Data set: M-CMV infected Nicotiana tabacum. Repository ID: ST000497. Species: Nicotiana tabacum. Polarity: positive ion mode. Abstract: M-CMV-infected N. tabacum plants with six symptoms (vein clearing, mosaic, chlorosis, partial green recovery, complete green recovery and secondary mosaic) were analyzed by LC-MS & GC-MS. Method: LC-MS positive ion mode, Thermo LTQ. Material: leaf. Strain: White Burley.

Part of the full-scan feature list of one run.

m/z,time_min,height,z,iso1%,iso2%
154.8,0.02,4.1e5,-,-,-
136.9,0.02,3.0e5,-,-,-
151.0,0.02,1.3e5,-,-,-
164.9,0.02,8.4e4,-,-,-
182.9,0.02,8.2e4,-,-,-
282.8,0.02,6.9e4,-,-,-
249.9,0.52,7.0e4,-,-,-
146.2,0.54,1.4e6,-,-,-
136.8,0.54,1.2e6,-,-,-
234.7,0.54,6.9e5,1,25,18
152.9,0.54,6.9e5,-,-,-
119.0,0.54,2.7e5,-,-,-
133.0,0.54,1.8e5,-,-,-
180.8,0.55,4.4e5,-,-,-
156.6,0.55,2.4e5,-,-,-
184.0,0.55,1.3e5,-,-,-
142.9,0.55,8.2e4,-,-,-
152.0,0.56,4.4e5,-,-,-
180.2,0.56,1.7e5,-,-,-
262.8,0.56,1.1e5,-,-,-
246.8,0.56,8.2e4,-,-,-
122.9,0.56,5.3e6,1,14,14
138.8,0.56,3.5e6,1,2,2
166.7,0.56,2.9e6,1,3,-
218.8,0.56,8.7e5,-,-,-
105.0,0.56,7.1e5,1,15,17
220.9,0.56,2.8e5,1,23,16
232.9,0.56,2.3e5,1,16,-
176.9,0.56,6.9e4,-,-,-
177.9,0.56,6.2e4,-,-,-
247.9,0.56,6.1e4,-,-,-
150.9,0.57,2.0e6,-,-,-
120.9,0.57,8.3e5,-,-,-
164.8,0.57,5.1e5,-,-,-
148.8,0.57,4.4e5,-,-,-
194.7,0.57,4.1e5,-,-,-
234.1,0.57,3.4e5,-,-,-
184.7,0.57,3.0e5,-,-,-
219.9,0.57,2.7e5,-,-,-
250.6,0.57,2.2e5,1,26,26
135.0,0.57,2.0e5,-,-,-
89.1,0.57,1.9e5,-,-,-
147.2,0.57,1.8e5,-,-,-
248.7,0.57,1.7e5,-,-,-
178.9,0.57,1.5e5,-,-,-
217.0,0.57,7.6e4,-,-,-
320.9,0.61,1.2e5,1,20,-
336.9,0.61,9.1e4,-,-,-
112.0,0.61,8.8e4,-,-,-
404.8,0.62,1.0e5,1,18,-
504.8,0.62,6.7e4,-,-,-
84.9,0.63,6.5e4,-,-,-
290.9,0.63,7.8e5,-,-,-
206.9,0.63,7.1e5,-,-,-
168.9,0.63,5.7e5,-,-,-
542.7,0.63,3.9e5,1,12,-
374.8,0.63,3.5e5,-,-,-
458.7,0.63,2.8e5,-,-,-
544.8,0.63,2.3e5,1,19,-
626.6,0.63,1.6e5,-,-,-
628.9,0.63,1.2e5,-,-,-
796.5,0.63,7.1e4,1,24,-
794.6,0.63,6.2e4,-,-,-
209.0,0.64,5.7e5,1,9,15
460.8,0.64,2.3e5,1,10,-
376.9,0.64,2.0e5,-,-,-
462.9,0.64,9.0e4,1,8,-
532.8,0.64,8.0e4,-,-,-
295.0,0.64,7.5e4,-,-,-
630.9,0.64,7.3e4,1,27,-
367.0,0.64,7.2e4,-,-,-
618.9,0.64,7.1e4,1,27,-
546.8,0.64,7.0e4,-,-,-
364.9,0.64,6.9e4,-,-,-
171.1,0.65,7.8e5,1,6,11
213.2,0.65,1.9e5,-,-,-
379.1,0.65,1.8e5,1,32,-
325.3,0.65,1.2e5,-,-,-
112.9,0.65,1.0e5,-,-,-
223.2,0.65,9.7e4,-,-,-
452.9,0.65,7.7e4,-,-,-
340.9,0.65,6.8e4,-,-,-
189.2,0.65,6.7e4,-,-,-
133.1,0.65,4.9e6,1,14,-
175.1,0.65,1.5e6,1,10,4
185.1,0.65,1.2e6,1,7,-
225.2,0.65,8.4e5,1,12,3
264.9,0.65,5.0e5,1,10,-
156.1,0.65,2.0e5,-,-,-
263.3,0.65,1.0e5,-,-,-
317.1,0.65,8.6e4,-,-,-
147.0,0.66,2.0e7,-,-,-
292.9,0.66,1.9e6,1,10,-
279.0,0.66,3.7e5,-,-,-
90.1,0.66,3.1e5,-,-,-
292.0,0.66,1.6e5,-,-,-
184.2,0.66,1.3e5,-,-,-
130.1,0.66,1.3e5,-,-,-
104.0,0.66,3.4e6,1,6,8
120.0,0.68,7.4e5,1,6,-
189.1,0.68,7.0e4,-,-,-
148.0,0.68,1.9e6,1,7,-
170.0,0.68,4.2e5,-,-,-
202.0,0.68,1.6e5,-,-,-
411.4,0.68,1.4e5,-,-,-
339.2,0.68,1.3e5,1,18,6
357.1,0.68,1.2e5,1,15,-
188.0,0.68,1.1e5,-,-,-
307.0,0.68,8.4e4,1,18,-
187.3,0.68,8.2e4,-,-,-
265.1,0.69,1.1e5,1,20,8
205.1,0.70,7.5e5,1,9,4
169.1,0.70,1.9e5,-,-,-
176.1,0.70,1.8e5,-,-,-
114.1,0.70,1.8e5,1,14,-
204.2,0.70,1.2e5,-,-,-
177.1,0.70,1.1e5,1,11,-
145.0,0.70,9.2e4,-,-,-
309.2,0.71,2.4e5,1,33,6
198.0,0.71,5.3e5,1,8,3
163.0,0.71,2.4e5,-,-,-
159.0,0.71,1.4e5,-,-,-
118.1,0.72,5.2e5,1,7,-
137.0,0.72,2.3e5,-,-,-
242.1,0.72,2.1e5,1,15,3
180.1,0.72,6.1e4,-,-,-
138.0,0.72,3.1e5,1,13,3
191.1,0.73,2.2e5,1,10,-
160.1,0.73,1.3e5,-,-,-
93.0,0.73,1.1e5,1,6,3
154.0,0.73,6.7e4,-,-,-
374.3,0.74,1.5e5,1,18,8
150.1,0.74,7.9e4,-,-,-
116.0,0.75,9.3e5,1,8,-
86.0,0.75,2.9e5,1,8,-
231.0,0.75,1.2e5,1,12,-
434.1,0.76,2.0e5,1,17,4
276.2,0.76,8.6e4,-,-,-
193.1,0.76,3.3e5,1,10,-
272.1,0.76,1.5e5,1,11,-
226.1,0.77,3.2e5,1,12,6
98.0,0.77,3.2e5,1,11,-
286.1,0.78,6.4e5,1,14,3
118.0,0.78,1.8e5,-,-,-
131.1,0.79,3.3e5,-,-,-
274.2,0.80,1.0e5,1,17,-
225.0,0.80,7.4e4,-,-,-
210.1,0.80,1.4e6,1,11,2
242.1,0.81,8.2e4,-,-,-
175.1,0.82,7.5e5,1,8,2
174.2,0.82,1.5e5,-,-,-
701.9,0.82,1.4e5,1,27,7
360.1,0.83,1.7e6,1,13,3
255.2,0.83,1.0e6,1,12,3
335.2,0.83,2.7e5,1,12,4
676.9,0.83,6.4e4,1,19,10
144.1,0.84,1.1e5,-,-,-
179.2,0.84,6.4e4,-,-,-
150.0,0.84,1.5e5,-,-,-
168.1,0.84,6.5e4,-,-,-
102.0,0.85,8.1e5,1,8,-
84.0,0.85,5.4e5,1,8,-
264.3,0.85,6.2e4,1,26,-
272.2,0.86,8.9e4,1,26,-
330.2,0.87,1.3e5,1,14,5
172.1,0.87,9.8e4,1,17,-
152.0,0.88,1.2e6,1,6,-
135.0,0.88,2.8e5,-,-,-
161.1,0.88,1.6e5,-,-,-
322.0,0.88,1.6e5,1,19,6
136.0,0.90,4.2e6,1,7,-
330.2,0.92,8.7e4,1,14,-
146.1,0.94,4.9e5,-,-,-
244.1,0.95,2.6e5,1,13,-
118.0,0.95,2.8e6,1,6,1
515.4,0.96,1.9e5,1,24,6
130.0,0.97,2.4e5,1,11,-
186.1,0.99,8.6e4,-,-,-
256.1,0.99,3.1e5,1,13,-
130.1,1.02,1.2e5,-,-,-
132.1,1.03,2.9e5,-,-,-
168.1,1.04,2.0e5,-,-,-
206.3,1.06,9.3e4,-,-,-
149.1,1.07,2.7e6,1,11,-
170.0,1.07,4.6e6,1,10,1
338.9,1.07,2.4e5,1,15,4
515.3,1.08,1.8e5,1,29,5
240.2,1.09,3.5e5,1,17,-
130.1,1.09,7.6e4,-,-,-
142.2,1.09,7.3e4,-,-,-
304.8,1.11,3.2e5,1,23,14
304.1,1.11,1.5e5,-,-,-
153.0,1.11,1.7e7,1,6,5
415.0,1.11,8.3e4,1,12,9
150.1,1.12,3.6e5,1,14,-
124.1,1.13,1.3e5,1,11,6
240.2,1.14,2.8e5,1,19,3
179.1,1.14,2.1e5,-,-,-
341.2,1.15,2.7e5,1,19,4
102.0,1.15,2.3e5,-,-,-
